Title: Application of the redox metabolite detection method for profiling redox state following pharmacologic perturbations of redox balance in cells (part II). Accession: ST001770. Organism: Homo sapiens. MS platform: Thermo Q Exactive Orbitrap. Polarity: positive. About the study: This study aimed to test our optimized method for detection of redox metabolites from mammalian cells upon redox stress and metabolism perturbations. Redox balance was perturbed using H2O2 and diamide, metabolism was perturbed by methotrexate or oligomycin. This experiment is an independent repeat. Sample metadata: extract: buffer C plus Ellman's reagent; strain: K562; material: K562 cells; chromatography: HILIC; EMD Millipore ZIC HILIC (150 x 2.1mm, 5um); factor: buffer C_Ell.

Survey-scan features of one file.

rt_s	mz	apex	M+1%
648	141.018	9.9e4	-
648	512.947	9.7e4	-
648	74.060	8.8e4	-
648	140.010	8.2e4	-
648	148.079	7.2e4	-
648	308.090	6.2e4	-
650	214.090	1.0e6	9
650	261.036	8.9e5	-
650	104.070	7.8e5	-
650	447.066	7.3e5	-
650	184.065	4.7e5	-
650	120.065	4.4e5	-
650	324.058	3.8e5	-
650	231.011	3.6e5	-
650	277.055	3.6e5	-
650	225.015	3.2e5	-
650	192.050	3.2e5	-
650	299.036	2.9e5	-
650	133.061	2.6e5	-
650	145.049	2.2e5	-
650	190.034	2.1e5	-
650	233.026	1.6e5	-
650	194.117	1.6e5	-
650	219.026	1.5e5	-
650	416.872	1.4e5	-
650	298.096	1.4e5	-
650	230.026	1.3e5	-
650	106.050	1.2e5	-
650	232.042	1.2e5	-
650	298.992	1.2e5	-
650	184.140	1.2e5	-
650	249.090	1.1e5	-
650	295.149	1.1e5	-
650	183.078	1.0e5	-
650	304.161	9.0e4	-
650	318.081	8.4e4	-
650	112.050	8.2e4	-
650	248.031	8.2e4	-
650	113.107	8.1e4	-
650	189.050	7.9e4	-
650	310.112	6.8e4	-
650	374.155	6.8e4	-
650	306.074	6.5e4	-
650	150.112	6.1e4	-
650	280.103	5.6e4	-
652	313.028	5.8e5	-
652	219.005	2.8e5	-
652	237.015	2.3e5	-
652	247.047	2.0e5	-
652	184.085	1.7e5	-
652	226.128	1.6e5	-
652	180.086	1.3e5	-
652	184.007	1.2e5	-
652	294.081	1.1e5	-
652	337.030	9.9e4	-
652	414.059	9.4e4	-
652	187.071	8.9e4	-
652	262.139	8.6e4	-
652	537.165	8.2e4	-
652	251.185	7.1e4	-
654	725.924	9.5e5	22
654	205.081	7.7e5	-
654	741.902	2.9e5	-
654	322.112	2.4e5	-
654	346.123	2.0e5	-
654	747.906	1.9e5	-
654	226.180	1.8e5	-
654	214.099	1.6e5	-
654	260.044	1.4e5	-
654	213.094	1.1e5	-
654	291.047	9.8e4	-
654	823.987	6.4e4	-
654	310.309	6.1e4	-
654	399.346	6.1e4	-
657	710.033	6.4e5	36
657	336.104	2.0e5	-
657	212.105	1.6e5	-
657	136.058	1.3e5	-
657	726.010	1.2e5	-
657	772.482	1.1e5	-
657	276.154	1.1e5	-
657	287.063	1.0e5	-
657	396.090	9.6e4	-
657	463.096	9.1e4	-
657	172.152	9.0e4	-
657	100.075	8.2e4	-
657	184.087	7.7e4	-
659	643.925	2.2e5	-
659	97.991	1.9e5	-
659	212.086	1.7e5	-
659	553.060	1.5e5	-
659	313.175	1.4e5	-
659	567.969	1.1e5	-
659	391.283	1.0e5	-
659	649.929	1.0e5	-
659	474.182	1.0e5	-
659	330.008	9.8e4	-
659	177.957	9.1e4	-
659	218.984	9.0e4	-
659	203.006	8.4e4	-
